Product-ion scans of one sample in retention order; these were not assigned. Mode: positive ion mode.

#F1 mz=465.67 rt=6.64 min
139.85; 72,
152.82; 74,
195.80; 57,
274.09; 52,
293.90; 100,
382.61; 57,
418.59; 53,
424.73; 53,
462.66; 76,
463.68; 62

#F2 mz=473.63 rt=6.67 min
176.74; 40,
202.82; 36,
237.81; 40,
247.65; 40,
264.77; 34,
402.62; 33,
412.66; 55,
425.63; 47,
430.64; 100,
436.66; 37

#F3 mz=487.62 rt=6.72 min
176.74; 47,
194.73; 44,
250.76; 44,
352.81; 40,
364.63; 53,
382.62; 48,
418.59; 97,
444.64; 100,
445.64; 40,
484.70; 50

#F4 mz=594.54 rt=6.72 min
105.97; 26,
120.89; 34,
301.78; 42,
308.52; 28,
536.54; 34,
546.49; 29,
548.48; 100,
549.48; 33,
550.48; 52,
592.42; 34

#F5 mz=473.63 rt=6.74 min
103.96; 14,
113.81; 14,
169.65; 13,
176.74; 36,
186.86; 12,
224.76; 13,
235.82; 24,
412.66; 21,
430.65; 100,
431.66; 17

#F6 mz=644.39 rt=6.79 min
150.86; 35,
220.84; 36,
286.59; 36,
340.83; 35,
352.82; 35,
364.67; 39,
373.72; 37,
464.58; 100,
640.51; 93,
644.40; 39

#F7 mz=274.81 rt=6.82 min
104.97; 35,
106.65; 37,
118.75; 100,
136.74; 69,
154.64; 27,
154.72; 64,
180.69; 27,
202.70; 28,
211.68; 26,
216.64; 29

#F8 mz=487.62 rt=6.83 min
120.80; 51,
176.75; 99,
194.73; 32,
276.78; 30,
288.72; 29,
426.66; 31,
444.65; 100,
446.66; 34,
487.68; 36,
487.74; 31

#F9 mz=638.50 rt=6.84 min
60.11; 10,
206.82; 10,
224.75; 10,
238.72; 10,
546.57; 10,
634.48; 16,
635.48; 11,
636.44; 10,
636.48; 30,
638.50; 100

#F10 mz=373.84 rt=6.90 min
135.06; 17,
259.76; 20,
261.54; 17,
264.72; 18,
267.48; 23,
297.27; 18,
298.91; 17,
325.88; 100,
326.88; 33,
373.83; 45

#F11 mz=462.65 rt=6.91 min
181.85; 5,
280.22; 5,
293.90; 100,
311.88; 19,
323.20; 8,
330.74; 6,
391.74; 8,
447.72; 6,
460.63; 6,
462.65; 66

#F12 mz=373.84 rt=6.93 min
142.89; 22,
274.71; 24,
277.23; 28,
290.72; 25,
301.07; 23,
314.77; 27,
325.72; 25,
325.88; 100,
326.88; 31,
373.83; 36

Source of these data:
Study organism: Bryozoans and Tunicates
Acquired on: maXis
Preparation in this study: Extracted with ethyl acetate and methanol; UPLC-MS/MS on a Bruker maXis qTOF.
Study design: Benthic interaction samples (mostly bryozoans and tunicates) were collected from ARMS plates in Moorea.
Extract: ethyl acetate and methanol
Method: UPLC-MS/MS qTOF maXis
Setting: ARMS plates, Moorea, Pacific Ocean
Dataset: Moorea Interactions 2014 UPLC-MS/MS qTOF Maxis
MassIVE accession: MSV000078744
